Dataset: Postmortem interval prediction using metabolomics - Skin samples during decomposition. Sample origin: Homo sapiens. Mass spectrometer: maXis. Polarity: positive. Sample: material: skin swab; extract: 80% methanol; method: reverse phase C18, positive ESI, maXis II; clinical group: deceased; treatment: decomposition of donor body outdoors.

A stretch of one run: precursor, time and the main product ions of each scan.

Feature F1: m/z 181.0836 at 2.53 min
[93.0157, 5];[95.0885, 8];
[97.9714, 4];[98.9846, 6];
[109.1009, 6];[125.0990, 6];
[137.0976, 6];[141.9258, 5];
[159.9682, 12];[163.0764, 3];
[163.1075, 5];[165.0971, 6];
[170.0166, 6];[171.0637, 9];
[181.0828, 100]

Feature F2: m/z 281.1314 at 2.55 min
[83.0743, 32];[91.0570, 27];
[92.0409, 18];[97.1031, 30];
[149.0266, 30];[149.1278, 16];
[151.1499, 22];[157.1257, 20];
[177.1380, 24];[181.0934, 24];
[181.1969, 18];[183.1130, 27];
[187.0313, 26];[195.0979, 22];
[201.1086, 17];[203.0597, 22];
[217.1263, 18];[223.1019, 17];
[237.0854, 23];[239.0615, 18];
[240.0848, 19];[245.0690, 21];
[245.1083, 28];[245.2320, 20];
[263.1146, 17];[263.1292, 27];
[265.1408, 100];[265.2529, 28]

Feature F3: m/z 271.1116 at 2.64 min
[93.0682, 59];[95.0859, 68];
[105.0368, 58];[109.0660, 53];
[111.0516, 56];[112.0410, 52];
[147.1165, 52];[153.0887, 93];
[167.1091, 64];[169.0496, 49];
[179.1085, 64];[182.0696, 53];
[186.0860, 57];[189.1258, 50];
[193.1257, 53];[196.9982, 61];
[211.2161, 52];[217.1170, 52];
[219.0906, 50];[229.0216, 69];
[231.0491, 64];[233.0853, 52];
[235.0745, 52];[235.1249, 59];
[239.0765, 81];[247.0267, 100];
[265.0409, 100];[269.1454, 74]

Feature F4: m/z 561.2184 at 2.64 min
[171.0325, 4];[213.0353, 8];
[217.0739, 4];[231.0521, 21];
[231.1069, 6];[233.0821, 4];
[242.0001, 5];[249.0645, 31];
[250.0762, 4];[251.0367, 6];
[251.1281, 4];[275.0547, 4];
[277.0573, 5];[296.0796, 4];
[315.0454, 4];[319.0518, 5];
[337.0966, 10];[338.1121, 8];
[353.2020, 4];[383.1508, 8];
[385.1512, 11];[386.1581, 6];
[387.0726, 14];[387.1306, 100];
[388.1317, 19];[389.0884, 5];
[389.1358, 12];[405.1402, 8]

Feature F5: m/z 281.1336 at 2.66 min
[95.0502, 55];[113.0550, 39];
[121.0397, 76];[121.1050, 43];
[123.1182, 55];[128.0781, 48];
[141.0830, 40];[149.0161, 56];
[149.1260, 48];[163.0721, 49];
[166.1273, 55];[171.1381, 48];
[177.1494, 47];[183.1077, 60];
[189.0916, 40];[195.1673, 43];
[221.0567, 52];[222.2175, 39];
[223.1397, 41];[231.0508, 40];
[247.2473, 57];[258.0556, 54];
[263.0926, 59];[263.1462, 73];
[265.1020, 52];[265.1436, 85];
[279.0166, 49];[279.1147, 100]

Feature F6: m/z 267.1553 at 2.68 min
[95.9479, 1];[133.1040, 1];
[137.1037, 1];[159.0815, 2];
[161.1320, 1];[169.0737, 1];
[170.0503, 1];[173.0486, 1];
[178.0595, 1];[187.0746, 2];
[193.0923, 1];[204.0714, 1];
[206.1009, 1];[207.0817, 1];
[207.1045, 1];[219.1078, 1];
[221.1249, 2];[225.0731, 1];
[249.1129, 22];[250.1172, 2];
[265.1160, 1];[265.1409, 3];
[267.1553, 100]

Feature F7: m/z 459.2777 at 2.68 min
[89.0566, 15];[131.0667, 13];
[133.0883, 80];[177.1118, 44];
[178.1131, 11];[199.0863, 5];
[212.9311, 5];[221.1332, 25];
[222.1319, 6];[223.1386, 6];
[233.0469, 5];[233.0794, 17];
[241.0546, 5];[249.1046, 6];
[265.1523, 8];[265.1865, 6];
[275.1299, 6];[283.1739, 14];
[309.1811, 7];[327.1967, 18];
[335.2381, 6];[371.2246, 11];
[395.2003, 6];[415.1727, 7];
[415.2527, 9];[416.2632, 6];
[421.1353, 6];[459.2726, 100]

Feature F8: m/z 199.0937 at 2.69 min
[163.1003, 74];[167.1082, 81];
[181.0878, 100]

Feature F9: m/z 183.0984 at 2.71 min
[95.0477, 4];[106.0696, 4];
[119.0906, 2];[125.0586, 3];
[131.9748, 4];[137.1321, 5];
[159.9150, 3];[159.9718, 5];
[164.1163, 3];[165.0814, 3];
[167.1099, 15];[183.0989, 100]

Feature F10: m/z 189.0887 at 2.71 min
[84.0350, 14];[111.0588, 13];
[142.0671, 15];[150.8145, 4];
[189.0888, 100]

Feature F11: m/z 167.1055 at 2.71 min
[105.0737, 8];[107.0872, 5];
[110.0694, 4];[119.0847, 6];
[123.0778, 5];[124.9907, 6];
[125.0623, 6];[137.0932, 8];
[142.8582, 5];[143.9880, 5];
[149.0925, 8];[151.1056, 8];
[157.0300, 6];[162.0145, 6];
[167.1068, 100]

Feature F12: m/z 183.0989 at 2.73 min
[99.0501, 63];[111.1179, 78];
[123.1189, 85];[131.9789, 79];
[136.0986, 33];[138.0915, 27];
[155.9794, 61];[159.9732, 66];
[165.0843, 100];[179.9836, 66];
[181.0832, 49]

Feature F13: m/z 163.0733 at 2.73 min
[100.9918, 36];[105.0341, 100];
[114.9659, 33];[141.9936, 14]

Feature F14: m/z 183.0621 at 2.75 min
[85.1027, 7];[123.0518, 5];
[123.0847, 4];[123.1210, 5];
[133.0281, 4];[141.9429, 5];
[148.9771, 6];[159.9675, 5];
[165.0862, 7];[177.9902, 5];
[183.0597, 100]

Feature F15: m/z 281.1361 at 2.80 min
[95.0526, 6];[96.0608, 6];
[108.0910, 6];[111.1199, 9];
[113.0974, 5];[121.0341, 5];
[123.0472, 9];[149.1115, 5];
[153.0825, 5];[156.9959, 6];
[165.0838, 5];[167.1410, 5];
[170.0617, 5];[181.1553, 5];
[195.1680, 5];[204.0990, 5];
[225.1132, 5];[227.0578, 6];
[227.1057, 6];[229.1295, 5];
[247.1301, 8];[247.2396, 6];
[262.1400, 8];[265.1035, 6];
[265.1400, 16];[265.2531, 9];
[273.0450, 5];[281.1373, 100]

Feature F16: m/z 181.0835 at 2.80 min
[93.0728, 17];[112.9462, 14];
[121.0700, 3];[121.1124, 7];
[123.0360, 16];[135.1082, 14];
[139.0731, 6];[155.9759, 5];
[157.9794, 13];[160.0808, 13];
[165.0913, 10];[166.0197, 13];
[171.0713, 13];[177.9410, 9];
[181.0833, 100]

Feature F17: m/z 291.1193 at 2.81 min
[125.0655, 6];[133.1034, 7];
[139.1040, 6];[150.0644, 7];
[165.0987, 8];[181.0341, 8];
[181.0515, 5];[186.1551, 5];
[189.0712, 8];[201.1900, 6];
[207.1363, 4];[211.1372, 6];
[229.0760, 6];[242.8721, 6];
[251.1330, 6];[253.0913, 5];
[256.0845, 7];[259.0599, 4];
[269.0419, 7];[274.1260, 4];
[275.1258, 7];[284.1119, 8];
[285.1010, 6];[286.0787, 6];
[289.1138, 5];[289.1320, 5];
[289.1548, 5];[291.1161, 100]

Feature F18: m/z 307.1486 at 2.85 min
[105.0343, 4];[113.0608, 3];
[163.0428, 3];[165.0424, 3];
[175.0968, 3];[177.1127, 4];
[179.0928, 4];[181.0491, 3];
[205.0363, 3];[215.0035, 2];
[216.0707, 3];[247.1358, 2];
[251.1478, 3];[255.0937, 2];
[268.1207, 3];[272.1929, 3];
[281.1387, 2];[286.0301, 4];
[289.1275, 2];[290.1814, 4];
[291.0443, 3];[291.1666, 3];
[291.2008, 3];[301.1684, 3];
[305.1304, 7];[305.2219, 2];
[305.2588, 3];[307.1476, 100]

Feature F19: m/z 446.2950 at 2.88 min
[89.0551, 25];[113.0573, 29];
[147.0995, 48];[173.0792, 23];
[177.1121, 24];[205.0826, 24];
[233.0284, 27];[233.0832, 26];
[234.0820, 43];[238.8533, 27];
[241.9787, 22];[249.1038, 44];
[251.0871, 27];[251.1250, 45];
[261.0553, 23];[264.1062, 23];
[265.1531, 26];[275.0096, 28];
[287.1195, 28];[305.1052, 31];
[309.1485, 23];[376.1953, 23];
[411.0947, 24];[413.1796, 36];
[428.2638, 24];[429.2744, 81];
[444.2436, 29];[446.3001, 100]

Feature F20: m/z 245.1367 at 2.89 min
[93.0651, 3];[97.1042, 6];
[115.0491, 3];[124.0659, 3];
[125.0937, 7];[137.0530, 4];
[143.1104, 2];[153.0860, 4];
[171.0989, 3];[177.1354, 4];
[181.0577, 3];[189.1112, 30];
[191.1045, 2];[198.0781, 3];
[207.1005, 4];[209.0608, 4];
[211.1316, 4];[214.0396, 4];
[217.0320, 3];[217.1372, 3];
[226.0791, 3];[227.0906, 3];
[227.1186, 14];[227.1514, 3];
[228.1349, 4];[229.1101, 3];
[241.0623, 3];[245.1344, 100]

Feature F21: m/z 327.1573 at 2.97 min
[104.8575, 20];[105.0365, 19];
[133.0586, 38];[137.0281, 24];
[137.0577, 68];[163.0727, 100];
[168.0804, 26];[179.0985, 23];
[189.0957, 32];[225.1096, 22];
[233.0410, 21];[233.0927, 23];
[238.1522, 20];[241.0695, 21];
[243.0499, 19];[243.0932, 24];
[247.0888, 32];[281.1057, 19];
[283.1253, 26];[285.0811, 25];
[291.1743, 23];[295.1252, 85];
[296.1364, 29];[301.1291, 60];
[308.1957, 26];[309.1472, 22];
[325.1623, 38];[325.1997, 84]

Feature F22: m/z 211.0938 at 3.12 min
[98.9611, 3];[98.9839, 14];
[105.0348, 6];[109.0929, 1];
[116.9939, 1];[123.0848, 1];
[135.1028, 1];[136.0131, 1];
[149.0171, 3];[149.0588, 29];
[150.0358, 1];[150.0654, 3];
[151.0384, 1];[151.0630, 1];
[155.0332, 2];[155.0678, 1];
[165.0863, 2];[167.0743, 4];
[168.1073, 1];[175.1517, 1];
[193.0867, 2];[193.1180, 1];
[193.1492, 1];[194.1650, 1];
[200.0896, 1];[211.0928, 100]

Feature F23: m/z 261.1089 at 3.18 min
[108.9453, 36];[135.0466, 37];
[147.1067, 27];[153.0020, 25];
[155.1116, 24];[165.1301, 34];
[172.1296, 23];[183.1213, 100];
[189.1011, 29];[189.1252, 29];
[207.1457, 22];[208.8766, 15];
[213.0859, 43];[225.1470, 76];
[226.1616, 10];[227.1703, 35];
[233.0355, 35];[237.0995, 28];
[242.1368, 27];[243.1247, 24];
[243.1630, 31];[245.0675, 47];
[245.1436, 32];[248.0158, 27];
[255.0906, 20];[257.0745, 23]

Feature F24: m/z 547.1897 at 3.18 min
[177.0881, 3];[181.0484, 4];
[189.0856, 3];[191.0989, 3];
[233.0770, 11];[261.1075, 4];
[267.1221, 4];[267.1588, 3];
[305.1393, 4];[307.1513, 19];
[323.1433, 4];[337.1000, 100];
[338.1057, 18];[339.1116, 3];
[545.1649, 4];[545.2433, 4]

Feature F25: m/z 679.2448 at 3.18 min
[181.0482, 3];[337.0319, 3];
[337.1051, 52];[337.1660, 5];
[338.1041, 16];[338.1694, 3];
[339.1653, 6];[361.1567, 4];
[365.0582, 5];[365.1344, 100];
[365.1969, 5];[366.1386, 20];
[367.1425, 5];[367.2146, 3]

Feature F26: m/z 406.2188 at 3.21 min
[89.0569, 56];[112.0817, 35];
[124.9983, 42];[133.0880, 48];
[149.0655, 50];[156.0510, 39];
[177.0568, 46];[177.0809, 52];
[183.0988, 33];[184.0889, 51];
[191.0572, 39];[195.0608, 45];
[217.0831, 37];[219.0900, 48];
[233.0747, 100];[238.0854, 46];
[247.1435, 40];[251.0620, 48];
[259.0456, 54];[267.0555, 33];
[297.0647, 35];[313.1027, 34];
[323.0469, 56];[345.1232, 35];
[373.7000, 50];[395.7154, 60];
[396.0530, 40];[404.1786, 62]

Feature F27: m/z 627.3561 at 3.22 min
[105.0278, 6];[119.0862, 5];
[167.0694, 6];[179.0755, 8];
[181.0431, 29];[263.0847, 7];
[283.1244, 10];[283.1524, 35];
[284.1739, 5];[298.0179, 7];
[301.0351, 6];[311.2234, 7];
[315.1250, 8];[321.1309, 6];
[326.2045, 5];[337.0981, 18];
[341.1284, 8];[353.1105, 7];
[364.1425, 6];[365.1306, 10];
[365.1729, 10];[367.1719, 8];
[379.1154, 6];[437.1273, 6];
[624.2035, 6];[625.2545, 8];
[625.2919, 9];[627.3579, 100]

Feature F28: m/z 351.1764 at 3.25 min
[99.0120, 6];[105.0331, 11];
[122.0243, 6];[143.0948, 7];
[151.0416, 6];[159.1129, 6];
[177.0935, 7];[179.1045, 6];
[195.0962, 7];[208.1105, 7];
[230.0951, 8];[231.0035, 6];
[233.1543, 6];[239.0970, 7];
[244.0767, 6];[247.0367, 7];
[253.9691, 6];[254.9976, 6];
[259.1268, 6];[267.0938, 7];
[315.1794, 7];[331.1814, 7];
[334.1756, 8];[335.1445, 6];
[335.2148, 10];[349.1594, 28];
[349.1941, 34];[351.1816, 100]

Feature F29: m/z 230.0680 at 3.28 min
[97.0238, 4];[105.0321, 100];
[106.0365, 9];[116.9816, 4];
[119.0000, 5];[137.0960, 4];
[145.0127, 9];[149.0225, 8];
[149.0525, 10];[150.0630, 48];
[160.9459, 6];[160.9917, 29];
[163.0059, 9];[178.9937, 13];
[181.0344, 6];[197.0092, 38];
[198.0170, 7];[207.0090, 4];
[207.0482, 8];[211.0767, 5];
[211.1207, 4];[211.1634, 4];
[212.0970, 34];[213.1040, 4];
[215.0210, 44];[216.0106, 6];
[225.0568, 10];[230.0684, 56]

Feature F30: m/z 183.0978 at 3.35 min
[97.9592, 6];[98.9688, 5];
[105.1345, 3];[114.9776, 6];
[123.0731, 12];[125.0537, 7];
[143.0902, 7];[159.9047, 11];
[159.9650, 6];[165.0656, 10];
[165.0926, 12];[167.1027, 14];
[167.1308, 7];[183.0982, 100]

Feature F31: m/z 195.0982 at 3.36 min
[97.0967, 3];[109.0644, 2];
[109.0852, 2];[133.1005, 3];
[136.9899, 3];[149.0954, 2];
[150.0845, 1];[167.0768, 2];
[176.1272, 3];[195.0965, 100]

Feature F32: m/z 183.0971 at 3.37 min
[95.0444, 23];[95.0806, 17];
[99.0769, 21];[100.0330, 13];
[109.0825, 17];[119.0855, 16];
[123.1268, 12];[125.0601, 15];
[131.9443, 15];[136.1184, 11];
[137.0791, 18];[137.1004, 28];
[155.1410, 19];[159.9669, 11];
[165.0998, 8];[165.1207, 5];
[167.1100, 13];[177.9816, 15];
[183.0970, 100]

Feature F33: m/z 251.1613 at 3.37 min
[95.0894, 64];[107.0928, 84];
[120.9902, 59];[125.0977, 92];
[163.0063, 52];[165.1297, 87];
[167.0213, 80];[167.0943, 77];
[173.0597, 80];[176.1063, 53];
[187.0641, 63];[189.1667, 43];
[191.0590, 57];[196.9953, 35];
[211.0778, 53];[214.0509, 64];
[220.0638, 92];[222.1211, 45];
[233.1137, 88];[233.1729, 21];
[234.1530, 100];[235.1437, 56];
[249.1465, 85]

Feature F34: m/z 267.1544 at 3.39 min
[93.0699, 5];[94.0651, 4];
[109.1049, 4];[127.1150, 4];
[143.0874, 5];[149.0485, 3];
[163.1176, 4];[169.0194, 4];
[178.0937, 4];[185.0929, 4];
[190.0596, 5];[194.1547, 4];
[203.0929, 5];[205.0941, 7];
[207.0418, 4];[218.0889, 4];
[219.1456, 4];[224.1309, 3];
[229.0758, 3];[245.0340, 3];
[246.0514, 4];[249.0844, 4];
[249.1095, 10];[249.1479, 15];
[250.1182, 3];[265.1031, 5];
[265.1446, 4];[267.1533, 100]

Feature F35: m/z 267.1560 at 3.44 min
[81.0301, 5];[101.0607, 3];
[119.0933, 3];[147.0763, 3];
[152.0795, 3];[167.0604, 3];
[173.0919, 2];[178.0938, 3];
[179.0925, 4];[191.0799, 3];
[204.1047, 4];[205.1423, 3];
[206.0911, 1];[210.0926, 2];
[215.1308, 3];[217.0317, 3];
[217.0758, 3];[221.0777, 3];
[223.0372, 2];[228.0470, 3];
[231.2899, 2];[248.1386, 2];
[249.0869, 4];[249.1475, 9];
[250.1500, 4];[251.1460, 3];
[265.1463, 8];[267.1558, 100]

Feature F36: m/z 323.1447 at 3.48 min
[97.0610, 6];[109.1023, 5];
[127.0783, 7];[135.0732, 7];
[140.0366, 5];[199.2004, 5];
[215.1337, 6];[223.0980, 7];
[227.1852, 5];[241.0382, 6];
[247.0912, 5];[254.9782, 6];
[260.1755, 6];[265.2453, 10];
[288.9268, 6];[289.1738, 5];
[295.0687, 7];[299.0095, 7];
[303.1617, 5];[303.1977, 5];
[304.0952, 7];[304.1760, 6];
[307.1891, 10];[317.1024, 5];
[321.1033, 9];[321.1219, 8];
[321.1629, 20];[323.1433, 100]

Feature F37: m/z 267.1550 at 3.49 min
[99.0340, 2];[105.0329, 3];
[127.0647, 3];[149.0563, 5];
[151.1299, 5];[152.0536, 3];
[156.1146, 4];[163.0914, 3];
[167.1024, 4];[169.1471, 3];
[173.1218, 5];[180.0987, 3];
[187.1449, 2];[189.0749, 6];
[198.1279, 3];[207.1000, 4];
[208.1369, 3];[213.1644, 3];
[231.0394, 4];[233.1180, 3];
[247.1483, 4];[249.1015, 3];
[249.1401, 7];[251.1579, 3];
[255.0905, 3];[263.0701, 4];
[265.2052, 5];[267.1556, 100]

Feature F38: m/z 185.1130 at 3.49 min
[85.0707, 29];[97.0670, 28];
[105.0647, 24];[121.0894, 33];
[139.0932, 26];[139.1124, 30];
[151.1042, 28];[161.1042, 17];
[167.1047, 36];[167.1256, 40];
[185.1113, 100]

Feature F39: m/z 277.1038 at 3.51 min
[105.0261, 78];[105.0668, 63];
[109.0270, 54];[121.0392, 54];
[123.0680, 35];[123.1115, 64];
[132.0714, 41];[162.9856, 44];
[163.1217, 48];[167.0377, 40];
[197.0152, 54];[206.0925, 66];
[211.0282, 22];[215.0259, 50];
[225.0609, 36];[230.1106, 48];
[231.1310, 71];[234.1768, 50];
[241.1716, 53];[247.0622, 58];
[250.2207, 57];[255.0887, 35];
[259.0453, 30];[259.0728, 64];
[259.0903, 44];[260.1319, 34];
[261.1836, 100];[275.1562, 37]

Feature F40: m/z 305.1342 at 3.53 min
[107.0711, 84];[107.0874, 57];
[109.0955, 85];[113.0948, 72];
[127.1115, 100];[133.1043, 90];
[149.0959, 59];[150.0606, 68];
[151.0830, 70];[166.0829, 60];
[167.1030, 64];[181.1605, 56];
[182.9746, 65];[189.0646, 62];
[195.0000, 57];[199.1429, 65];
[206.0489, 56];[211.1264, 62];
[228.1704, 64];[231.0871, 69];
[232.1321, 70];[233.0851, 79];
[249.0994, 56];[253.1835, 63];
[255.0533, 84];[263.1214, 73];
[288.2069, 83];[303.1264, 62]

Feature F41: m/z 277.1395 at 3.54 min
[95.0120, 9];[98.9734, 12];
[99.0754, 10];[105.0326, 11];
[106.0361, 13];[159.0656, 7];
[159.0955, 7];[171.1359, 9];
[173.1392, 13];[175.0293, 9];
[176.0678, 6];[179.1257, 6];
[185.0587, 11];[192.1724, 6];
[195.0952, 6];[219.1037, 10];
[229.1939, 9];[231.0750, 7];
[231.1933, 10];[241.1427, 13];
[243.1327, 7];[247.0697, 9];
[257.0512, 10];[260.1181, 11];
[261.1860, 9];[267.1547, 11];
[273.3033, 7];[277.1417, 100]

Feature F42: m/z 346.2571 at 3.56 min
[81.0337, 4];[95.0838, 9];
[105.0274, 5];[109.1006, 4];
[113.0946, 5];[137.0960, 8];
[155.1048, 5];[156.1108, 4];
[160.1376, 8];[163.0778, 10];
[169.1486, 4];[173.1203, 12];
[181.1212, 4];[185.1242, 4];
[189.1195, 4];[193.1134, 4];
[211.1237, 4];[214.1255, 6];
[217.1233, 4];[227.1264, 6];
[232.1316, 7];[232.1577, 7];
[247.0993, 4];[310.2105, 4];
[311.2201, 5];[327.1854, 4];
[328.2097, 5];[346.2531, 100]

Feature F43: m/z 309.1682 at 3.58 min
[95.0447, 7];[99.0422, 11];
[103.0570, 6];[111.0846, 10];
[121.1051, 13];[125.0969, 7];
[131.0363, 7];[143.0678, 8];
[145.0847, 9];[165.0587, 6];
[165.1273, 10];[167.1159, 9];
[169.1069, 8];[175.1055, 7];
[193.0802, 8];[207.1319, 7];
[218.1519, 7];[223.0924, 6];
[273.1593, 6];[273.1917, 11];
[274.1800, 7];[283.0322, 6];
[291.1629, 10];[291.1779, 10];
[293.1340, 9];[293.1803, 11];
[307.1477, 35];[309.1698, 100]

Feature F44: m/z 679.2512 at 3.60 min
[335.1811, 5];[337.1013, 53];
[338.1035, 9];[363.1786, 5];
[365.1332, 100];[365.1951, 8];
[366.1376, 17];[367.1250, 4]

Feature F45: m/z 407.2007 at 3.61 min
[99.0555, 7];[141.0809, 7];
[177.1092, 6];[187.0486, 7];
[193.0699, 11];[203.0427, 6];
[218.1299, 7];[225.1051, 7];
[233.0620, 10];[233.0872, 8];
[233.1447, 7];[234.0776, 6];
[244.1029, 6];[251.1247, 11];
[252.1249, 6];[265.1402, 8];
[271.1120, 7];[276.1217, 6];
[283.0616, 7];[291.1520, 6];
[305.1127, 10];[320.1561, 7];
[334.2102, 6];[354.2188, 7];
[389.1674, 6];[390.2264, 6];
[405.1860, 39];[407.2004, 100]

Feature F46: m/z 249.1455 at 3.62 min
[125.0599, 6];[129.0301, 3];
[151.0775, 8];[195.1031, 4];
[209.8849, 2];[225.1178, 2];
[231.0632, 5];[232.1239, 4];
[237.7739, 2];[243.0981, 3];
[249.1429, 100]

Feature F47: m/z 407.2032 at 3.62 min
[113.0635, 10];[115.0698, 7];
[129.0506, 6];[157.0799, 6];
[160.9859, 11];[177.1004, 6];
[183.0959, 7];[189.0605, 7];
[189.0861, 6];[195.1463, 6];
[197.0467, 7];[209.1140, 7];
[213.1069, 7];[233.0766, 17];
[235.1295, 7];[249.1063, 9];
[249.1565, 6];[251.1227, 13];
[307.1459, 5];[335.1472, 7];
[349.1268, 6];[361.1532, 6];
[365.1341, 5];[387.2187, 6];
[391.2027, 11];[405.2000, 35];
[405.2563, 7];[407.2045, 100]

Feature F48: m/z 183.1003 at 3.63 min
[83.0119, 18];[90.9512, 46];
[97.0609, 54];[97.9709, 43];
[107.0437, 71];[113.0940, 40];
[123.0837, 79];[137.0960, 56];
[137.1228, 49];[155.0680, 11];
[159.9308, 20];[159.9664, 100];
[165.0979, 60]

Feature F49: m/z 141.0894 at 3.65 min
[94.0692, 14];[95.0876, 100];
[96.0919, 15];[97.9004, 4];
[101.9820, 13];[115.9918, 12];
[123.0788, 23];[124.0657, 14];
[141.0880, 55]

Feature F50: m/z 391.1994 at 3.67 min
[107.0828, 16];[121.0664, 10];
[123.0843, 9];[160.9831, 12];
[172.0494, 11];[182.0439, 10];
[183.1082, 10];[197.0513, 9];
[203.0882, 22];[205.1357, 10];
[208.0554, 13];[211.0723, 11];
[215.0802, 9];[217.1408, 11];
[229.0865, 10];[233.0650, 11];
[233.0821, 15];[250.1503, 12];
[291.1592, 10];[317.1561, 14];
[319.1765, 11];[345.1267, 11];
[347.2181, 10];[357.2334, 12];
[373.1993, 20];[377.3069, 11];
[389.1469, 21];[389.2470, 100]

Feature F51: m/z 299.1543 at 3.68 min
[99.0749, 15];[107.0505, 86];
[123.1159, 14];[133.0426, 24];
[133.0629, 100];[134.0379, 16];
[134.0525, 19];[147.0714, 18];
[162.0943, 14];[177.0749, 19];
[179.0344, 16];[179.0829, 14];
[191.0869, 16];[191.1021, 17];
[192.0956, 16];[202.0445, 16];
[217.1633, 15];[221.0879, 24];
[225.0994, 15];[237.0575, 16];
[250.9996, 16];[253.2537, 16];
[257.2315, 23];[275.1951, 19];
[279.2383, 14];[281.1432, 15];
[297.1365, 24];[297.1614, 49]
